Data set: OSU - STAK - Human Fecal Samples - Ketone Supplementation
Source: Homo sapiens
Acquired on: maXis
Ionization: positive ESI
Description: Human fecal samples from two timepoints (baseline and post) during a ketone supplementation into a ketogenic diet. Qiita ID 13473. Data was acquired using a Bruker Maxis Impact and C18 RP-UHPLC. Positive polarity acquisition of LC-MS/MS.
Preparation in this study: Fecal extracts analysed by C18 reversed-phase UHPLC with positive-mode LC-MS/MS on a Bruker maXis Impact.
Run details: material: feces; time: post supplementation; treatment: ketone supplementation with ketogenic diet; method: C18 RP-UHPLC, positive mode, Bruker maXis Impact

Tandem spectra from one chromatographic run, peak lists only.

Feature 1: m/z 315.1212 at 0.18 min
dominant (above 50% of base peak): 149.0596. intermediate (10-50%): 105.0347, 150.0636. minor (below 10%): 110.0714, 84.9622.

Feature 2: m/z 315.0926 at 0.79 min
dominant (above 50% of base peak): 169.0467. intermediate (10-50%): 149.0602, 187.0450. minor (below 10%): 205.0557, 255.0800, 105.0350, 170.0514, 253.0922, 227.1087, 229.1020, 136.0755, 235.0810, 209.1012, 189.0409, 188.0451, 225.0966, 207.0499, 132.1005, 211.0940, 237.0705, 193.0815, 151.0234.

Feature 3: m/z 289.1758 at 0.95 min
dominant (above 50% of base peak): 289.1750. intermediate (10-50%): 101.0600, 143.1170. minor (below 10%): 100.0748, 72.0840, 189.1221, 130.0868, 110.0709, 128.0694, 200.9846, 129.1067, 123.0811, 188.0681, 175.1176, 119.0507, 110.0585, 207.0051.

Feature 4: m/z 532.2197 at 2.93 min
dominant (above 50% of base peak): 473.1446. intermediate (10-50%): 474.1475, 275.0902. minor (below 10%): 532.2179, 475.1481, 297.1135, 325.1053, 342.1094, 293.0798, 265.0849, 231.0635, 86.0993, 357.1342, 276.0939, 458.1195, 173.1257.

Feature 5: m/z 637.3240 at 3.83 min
dominant (above 50% of base peak): 344.1724. intermediate (10-50%): 637.3235, 343.1650, 469.2570, 345.1757, 512.2390. minor (below 10%): 470.2604, 513.2422, 468.2491, 346.1789.

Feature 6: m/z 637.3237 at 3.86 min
dominant (above 50% of base peak): 344.1722. intermediate (10-50%): 343.1647, 637.3232, 345.1754, 469.2568, 512.2388. minor (below 10%): 470.2610, 513.2413, 346.1777, 633.8398, 468.2492.

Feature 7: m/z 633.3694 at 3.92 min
dominant (above 50% of base peak): 133.0858, 344.1720, 89.0614, 343.1640. intermediate (10-50%): 177.1123, 180.1021, 469.2539, 87.0456, 512.2393, 155.0697, 137.0598, 630.3299, 199.0981. minor (below 10%): 437.2367, 349.1830, 630.8294, 243.1221, 111.0453, 175.0959, 239.1510, 287.1481, 345.1721.

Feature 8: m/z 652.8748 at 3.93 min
dominant (above 50% of base peak): 133.0861, 89.0613. intermediate (10-50%): 437.2359, 177.1125, 393.2087, 349.1830, 481.2611, 305.1566, 180.1017, 343.1643, 87.0456, 525.2850, 261.1290, 344.1708, 239.1487, 155.0703, 111.0450, 569.3171, 287.1466, 217.1028, 199.0957, 137.0598.

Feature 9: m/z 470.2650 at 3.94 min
dominant (above 50% of base peak): 345.1803, 470.2650. intermediate (10-50%): 346.1835. minor (below 10%): 166.0861, 344.1725, 126.0919, 180.1013, 285.1592, 347.1871, 272.1509, 83.0878, 303.1697.

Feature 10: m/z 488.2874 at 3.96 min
dominant (above 50% of base peak): 196.1075. intermediate (10-50%): 474.3576, 178.0968, 488.2856, 345.1427, 180.1013, 197.1093. minor (below 10%): 168.1015, 120.0815, 110.0723, 184.1083, 361.1865, 128.0722, 86.0986, 182.0826, 475.3671, 346.1456, 367.1612, 179.1002, 181.1041.

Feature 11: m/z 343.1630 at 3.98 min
dominant (above 50% of base peak): 343.1653, 188.1644, 202.0826, 163.0754. intermediate (10-50%): 202.2167, 105.0330, 180.1036, 162.0960, 147.0802, 169.0876, 297.1498, 212.0891, 211.0930, 138.0912, 83.0875, 69.0733, 165.0443.

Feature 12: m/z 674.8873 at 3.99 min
dominant (above 50% of base peak): 133.0859, 89.0617. intermediate (10-50%): 177.1127, 180.1024, 87.0460, 437.2319, 155.0701, 481.2594, 327.2043, 175.0971, 283.1752. minor (below 10%): 287.1458, 393.2073, 261.1297, 199.0954, 131.0684, 243.1205, 303.1702, 305.1544, 525.2877, 95.0517, 111.0438.

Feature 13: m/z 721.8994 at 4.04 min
dominant (above 50% of base peak): 599.3083. intermediate (10-50%): 721.8937, 474.2206, 133.0862, 89.0616, 600.3114, 177.1115, 473.2155. minor (below 10%): 180.1013, 472.2060, 437.2384, 525.2889, 87.0460, 481.2633, 718.8901, 393.2084, 598.3009, 155.0718, 349.1808, 718.3858, 597.2897, 475.2266.

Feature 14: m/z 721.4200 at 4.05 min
dominant (above 50% of base peak): 599.3074. intermediate (10-50%): 133.0861, 474.2221, 89.0619, 600.3127, 177.1113, 180.1017. minor (below 10%): 473.2150, 475.2292, 87.0457, 472.2100, 393.2075, 420.2280, 718.3860, 598.2986, 525.2908, 481.2670, 134.0896, 601.3128, 718.8825, 181.1023, 175.0969.

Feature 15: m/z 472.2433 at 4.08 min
dominant (above 50% of base peak): 180.1013. intermediate (10-50%): 345.1431, 347.1595, 303.1701, 345.1783, 181.1045. minor (below 10%): 470.2636, 168.0653, 124.0761, 346.1489, 166.0845, 304.1719, 183.1173, 348.1622, 171.1164, 147.1173, 201.1273, 215.1431, 168.1003, 346.1835, 197.1310, 157.1010.

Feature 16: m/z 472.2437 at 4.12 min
dominant (above 50% of base peak): 180.1014. intermediate (10-50%): 347.1594, 303.1695, 181.1047. minor (below 10%): 345.1447, 345.1812, 168.0652, 348.1642, 124.0760, 470.2635, 346.1464, 304.1735, 168.1021.

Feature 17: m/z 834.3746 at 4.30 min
dominant (above 50% of base peak): 180.1014. intermediate (10-50%): 530.1949, 305.1853, 181.1045. minor (below 10%): 531.1978, 306.1880.

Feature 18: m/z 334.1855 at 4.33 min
dominant (above 50% of base peak): 149.0588. intermediate (10-50%): 150.0632, 105.0349. minor (below 10%): 97.0675, 168.1001, 173.1311, 198.0915, 99.0475, 126.0927, 197.1028, 245.1280, 166.0883, 233.1270, 149.0968, 246.1331, 113.0592, 187.1019.

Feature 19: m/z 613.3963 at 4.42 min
dominant (above 50% of base peak): 180.1017, 182.1163, 307.2003. intermediate (10-50%): 303.1694, 181.1045, 304.1728, 329.1811, 247.1793, 183.1211. minor (below 10%): 319.1614, 308.2064, 305.1861, 611.3453, 126.0906, 486.2589, 168.1018, 164.1043, 122.0964, 468.2485, 136.0764, 593.3354, 611.3021.

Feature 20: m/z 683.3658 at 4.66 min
dominant (above 50% of base peak): 266.1019. intermediate (10-50%): 303.1692, 194.1169, 319.2014, 267.1046, 204.1012, 391.1867, 268.1147. minor (below 10%): 220.0957, 126.0926, 304.1724, 293.1855, 192.1022, 180.1010, 470.2596, 250.1079, 595.3476, 232.0962, 320.2055, 329.1851, 393.2006, 345.1818.

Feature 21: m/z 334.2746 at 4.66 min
dominant (above 50% of base peak): 242.2111, 334.2735, 149.0587. intermediate (10-50%): 91.0559. minor (below 10%): 243.2133, 105.0353, 217.0861, 179.0709, 150.0666, 180.0970, 92.0581, 95.0859, 177.0560, 81.0717, 189.0587, 168.0999, 133.0962, 163.0755, 315.1661, 203.0796.

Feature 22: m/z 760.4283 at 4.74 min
dominant (above 50% of base peak): 343.1644. intermediate (10-50%): 760.4280, 468.2491, 344.1674, 469.2515. minor (below 10%): 456.2476, 345.1709, 180.1010, 758.4093, 470.2558.

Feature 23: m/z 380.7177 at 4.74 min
dominant (above 50% of base peak): 343.1653. intermediate (10-50%): 126.0911, 180.1018, 344.1672, 168.1024, 166.0851, 195.0866. minor (below 10%): 345.1739, 284.1526, 285.1556, 323.1436, 83.0878, 331.1596, 283.1507, 325.1542, 265.1289, 297.1593, 119.0867, 194.1186, 162.1002.

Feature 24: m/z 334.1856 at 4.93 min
dominant (above 50% of base peak): 149.0591. intermediate (10-50%): 105.0343, 150.0638. minor (below 10%): 171.1186, 105.0718, 123.0821, 161.1364, 119.0865, 106.0358, 85.0298, 259.1443, 113.0620, 147.1179, 139.0072, 179.1059.

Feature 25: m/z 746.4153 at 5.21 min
dominant (above 50% of base peak): 180.1014. intermediate (10-50%): 303.1703, 456.2495, 329.1480, 454.2332, 330.1541, 331.1649, 455.2343, 457.2530, 181.1052. minor (below 10%): 304.1740, 305.1846, 621.3344, 317.1480, 332.1634, 166.0882, 317.1876, 123.0425, 255.1183, 453.2463, 163.0864, 622.3301.

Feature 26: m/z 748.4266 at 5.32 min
dominant (above 50% of base peak): 180.1020, 456.2490. intermediate (10-50%): 331.1644, 457.2542, 181.1046, 305.1848. minor (below 10%): 455.2661, 332.1648, 303.1704, 458.2576, 152.0729, 454.2335, 123.0412, 306.1896, 295.1482, 455.2242, 137.0627, 385.1856, 123.0844, 311.1514, 197.0766, 505.2581.

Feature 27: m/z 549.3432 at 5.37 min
dominant (above 50% of base peak): 180.1015. intermediate (10-50%): 257.1642, 300.1810, 134.0967, 181.1041, 299.1739. minor (below 10%): 549.3420, 258.1682, 422.2426, 424.2573, 255.1494, 301.1886, 425.2712, 123.0410, 132.0830, 547.3238, 124.0770, 195.0868, 135.0996, 123.0779, 305.1888, 131.0840.

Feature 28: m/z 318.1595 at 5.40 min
dominant (above 50% of base peak): 180.1011. intermediate (10-50%): 206.0477, 224.0589, 242.0685. minor (below 10%): 138.0912, 225.0618, 121.0886, 181.1034, 222.0420, 207.0524, 126.0916, 162.0898, 137.0614, 120.0831, 149.0596, 106.0363, 135.1144, 182.1102, 218.0499, 122.0934.

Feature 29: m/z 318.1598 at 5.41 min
dominant (above 50% of base peak): 180.1015. intermediate (10-50%): 224.0594, 206.0483, 242.0687, 138.0912, 181.1059. minor (below 10%): 225.0636, 137.0607, 126.0912, 204.0348, 243.0699, 210.0403, 136.1139, 207.0521, 149.0600, 113.0610, 240.0499, 150.0632, 137.0963, 83.0878, 123.1172, 109.0632.

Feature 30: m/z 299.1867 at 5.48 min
dominant (above 50% of base peak): 180.1019. intermediate (10-50%): 168.1014, 108.0820, 150.0905, 121.0879, 138.0932, 166.0874. minor (below 10%): 120.0823, 181.1051, 122.1006, 123.0812, 162.0910, 111.0432, 83.0874, 169.1128, 110.0985, 95.0862, 151.1536, 233.1619.
